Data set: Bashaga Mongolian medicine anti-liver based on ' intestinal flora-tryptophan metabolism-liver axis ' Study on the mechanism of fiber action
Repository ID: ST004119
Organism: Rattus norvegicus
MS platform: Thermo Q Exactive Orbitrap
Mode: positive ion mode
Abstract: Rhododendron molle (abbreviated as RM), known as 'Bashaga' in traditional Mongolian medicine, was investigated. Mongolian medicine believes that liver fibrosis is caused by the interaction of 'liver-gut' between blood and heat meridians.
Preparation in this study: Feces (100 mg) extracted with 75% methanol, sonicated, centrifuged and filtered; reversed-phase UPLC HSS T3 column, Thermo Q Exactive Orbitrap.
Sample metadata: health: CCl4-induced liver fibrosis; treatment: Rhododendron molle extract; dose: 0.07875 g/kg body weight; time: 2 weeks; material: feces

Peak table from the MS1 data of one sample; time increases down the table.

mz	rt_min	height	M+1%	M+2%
140.0343	2.79	1.1e6	-	-
286.1398	2.79	1.1e6	-	-
259.1291	2.79	1.0e6	-	-
268.1042	2.79	1.0e6	-	-
257.1134	2.79	1.0e6	-	-
219.1341	2.79	9.8e5	-	-
298.1763	2.79	9.3e5	-	-
371.1815	2.79	8.8e5	-	-
288.2030	2.79	8.7e5	-	-
221.1286	2.79	8.4e5	-	-
314.1710	2.79	7.9e5	-	-
198.0764	2.79	7.8e5	-	-
270.1336	2.79	7.8e5	-	-
195.1131	2.79	7.6e5	-	-
237.1235	2.79	7.5e5	-	-
172.1333	2.79	7.4e5	-	-
128.0709	2.79	7.3e5	-	-
351.1760	2.79	7.2e5	-	-
126.0553	2.79	7.1e5	-	-
287.1240	2.79	6.8e5	-	-
271.1289	2.79	6.7e5	-	-
227.1028	2.79	6.4e5	-	-
232.1182	2.79	6.2e5	-	-
287.1603	2.79	6.0e5	-	-
303.1551	2.79	5.4e5	-	-
265.1185	2.79	5.4e5	-	-
172.0970	2.79	5.4e5	-	-
341.1710	2.79	5.4e5	-	-
127.0393	2.79	4.5e5	-	-
218.1025	2.79	4.5e5	-	-
255.0974	2.79	4.2e5	-	-
222.1125	2.79	4.1e5	-	-
185.0923	2.79	4.0e5	-	-
111.0445	2.79	3.9e5	-	-
357.1658	2.79	3.9e5	-	-
112.0398	2.79	3.9e5	-	-
280.1294	2.79	3.8e5	-	-
328.1504	2.79	3.7e5	-	-
254.1864	2.79	3.7e5	-	-
344.1816	2.79	3.5e5	-	-
167.0817	2.79	3.4e5	-	-
173.1287	2.79	3.4e5	-	-
114.0667	2.79	3.4e5	-	-
331.1500	2.79	3.0e5	-	-
300.1191	2.79	3.0e5	-	-
255.1441	2.79	2.7e5	-	-
328.1868	2.79	2.5e5	-	-
233.1132	2.79	2.4e5	-	-
224.1283	2.83	2.0e6	-	-
194.1178	2.83	2.0e6	-	-
144.0657	2.83	2.0e6	-	-
261.1447	2.83	1.9e6	-	-
300.1919	2.83	1.5e6	-	-
262.1111	2.83	1.4e6	-	-
121.0652	2.83	1.3e6	-	-
167.1181	2.83	1.3e6	-	-
216.1596	2.83	1.2e6	-	-
182.0677	2.83	1.1e6	-	-
137.1075	2.83	9.1e5	-	-
151.0617	2.83	8.2e5	-	-
242.1135	2.83	8.0e5	-	-
212.1031	2.83	7.4e5	-	-
240.1343	2.83	7.2e5	-	-
127.5972	2.83	6.3e5	-	-
256.1293	2.83	6.1e5	-	-
300.1556	2.83	5.4e5	-	-
183.1131	2.83	5.3e5	-	-
284.1607	2.83	5.2e5	-	-
399.1767	2.83	4.8e5	-	-
142.0864	2.83	3.9e5	-	-
210.0763	2.83	3.7e5	-	-
138.0914	2.83	3.6e5	-	-
216.0870	2.83	3.3e5	-	-
175.1080	2.83	3.1e5	-	-
180.1021	2.86	2.6e6	-	-
215.1393	2.86	2.4e6	-	-
212.0920	2.86	1.7e6	-	-
148.0394	2.86	1.4e6	-	-
245.1498	2.86	1.4e6	-	-
229.1185	2.86	1.3e6	-	-
183.0516	2.86	1.3e6	-	-
194.0814	2.86	1.2e6	-	-
285.1447	2.86	1.1e6	-	-
252.1232	2.86	9.8e5	-	-
211.1080	2.86	9.3e5	-	-
214.1188	2.86	9.0e5	-	-
260.1496	2.86	8.8e5	-	-
241.1184	2.86	8.4e5	-	-
216.1346	2.86	8.2e5	-	-
230.1025	2.86	7.3e5	-	-
342.1550	2.86	6.7e5	-	-
353.1709	2.86	6.4e5	-	-
266.1252	2.86	6.4e5	-	-
354.2023	2.86	6.4e5	-	-
269.1134	2.86	6.3e5	-	-
253.0821	2.86	6.1e5	-	-
208.0969	2.86	5.5e5	-	-
670.3277	2.86	5.5e5	-	-
169.0973	2.86	5.3e5	-	-
258.1451	2.86	5.1e5	-	-
239.1028	2.86	5.1e5	-	-
282.1452	2.86	4.9e5	-	-
211.1443	2.86	4.6e5	-	-
438.1977	2.86	4.4e5	-	-
193.0974	2.86	4.3e5	-	-
266.1500	2.86	4.2e5	-	-
332.1820	2.86	4.1e5	-	-
296.1499	2.86	3.9e5	-	-
330.1659	2.86	3.6e5	-	-
312.1919	2.86	3.6e5	-	-
244.1545	2.86	3.5e5	-	-
285.1083	2.86	3.5e5	-	-
298.1401	2.86	3.2e5	-	-
314.1601	2.86	3.2e5	-	-
301.1501	2.86	3.1e5	-	-
290.1713	2.86	3.0e5	-	-
317.1818	2.86	3.0e5	-	-
243.0979	2.86	2.6e5	-	-
164.0708	2.86	2.5e5	-	-
254.1388	2.90	2.3e6	-	-
217.1549	2.90	1.9e6	-	-
280.1657	2.90	1.7e6	-	-
228.1345	2.90	1.7e6	-	-
253.1548	2.90	1.3e6	-	-
264.1343	2.90	9.3e5	-	-
184.1083	2.90	7.7e5	-	-
154.0864	2.90	7.6e5	-	-
318.1661	2.90	5.8e5	-	-
266.1388	2.90	5.2e5	-	-
278.1501	2.90	5.2e5	-	-
310.1763	2.90	4.9e5	-	-
207.1131	2.90	4.7e5	-	-
158.1178	2.90	4.7e5	-	-
185.1287	2.90	4.4e5	-	-
249.1233	2.90	4.1e5	-	-
214.1076	2.90	3.7e5	-	-
276.1445	2.90	3.6e5	-	-
281.1134	2.90	3.4e5	-	-
340.1867	2.90	3.4e5	-	-
325.1397	2.90	3.2e5	-	-
294.1449	2.90	3.1e5	-	-
326.1710	2.90	3.1e5	-	-
248.1143	2.93	1.7e6	-	-
281.1498	2.93	1.7e6	-	-
251.1392	2.93	1.5e6	-	-
225.1235	2.93	1.4e6	-	-
234.1239	2.93	1.0e6	-	-
231.1455	2.93	8.0e5	-	-
181.1337	2.93	7.6e5	-	-
102.0136	2.93	6.1e5	-	-
284.1495	2.93	5.2e5	-	-
238.1439	2.93	5.2e5	-	-
364.2233	2.93	4.9e5	-	-
332.1498	2.93	4.2e5	-	-
301.1399	2.93	4.0e5	-	-
213.0873	2.93	3.4e5	-	-
254.1500	2.93	3.4e5	-	-
208.1335	2.97	2.4e6	-	-
260.1607	2.97	1.2e6	-	-
144.0480	2.97	1.1e6	-	-
343.1867	2.97	9.9e5	-	-
110.5222	2.97	9.0e5	-	-
200.0920	2.97	8.2e5	-	-
206.1178	2.97	8.1e5	-	-
154.0501	2.97	7.9e5	-	-
241.1547	2.97	7.6e5	-	-
125.9645	2.97	7.4e5	-	-
270.1451	2.97	6.9e5	-	-
242.1500	2.97	6.8e5	-	-
253.1185	2.97	6.7e5	-	-
295.1291	2.97	6.7e5	-	-
259.1653	2.97	6.6e5	-	-
279.1342	2.97	6.4e5	-	-
272.1607	2.97	6.1e5	-	-
338.1710	2.97	5.8e5	-	-
282.1815	2.97	5.3e5	-	-
355.1504	2.97	5.2e5	-	-
350.1713	2.97	5.2e5	-	-
204.1597	2.97	5.1e5	-	-
346.1974	2.97	5.0e5	-	-
293.1497	2.97	4.9e5	-	-
219.1131	2.97	4.6e5	-	-
337.1759	2.97	4.6e5	-	-
228.1234	2.97	4.5e5	-	-
322.1763	2.97	4.2e5	-	-
117.9600	2.97	4.2e5	-	-
360.2132	2.97	4.1e5	-	-
288.1921	2.97	3.9e5	-	-
153.0548	2.97	3.8e5	-	-
315.1917	2.97	3.6e5	-	-
213.1600	2.97	3.6e5	-	-
307.1290	2.97	3.3e5	-	-
237.0871	2.97	3.2e5	-	-
139.0756	2.97	3.2e5	-	-
221.0921	2.97	3.0e5	-	-
235.1077	2.97	3.0e5	-	-
258.1339	2.97	2.7e5	-	-
199.1807	2.97	2.5e5	-	-
158.9490	2.97	2.1e5	-	-
265.1549	3.00	1.9e6	-	-
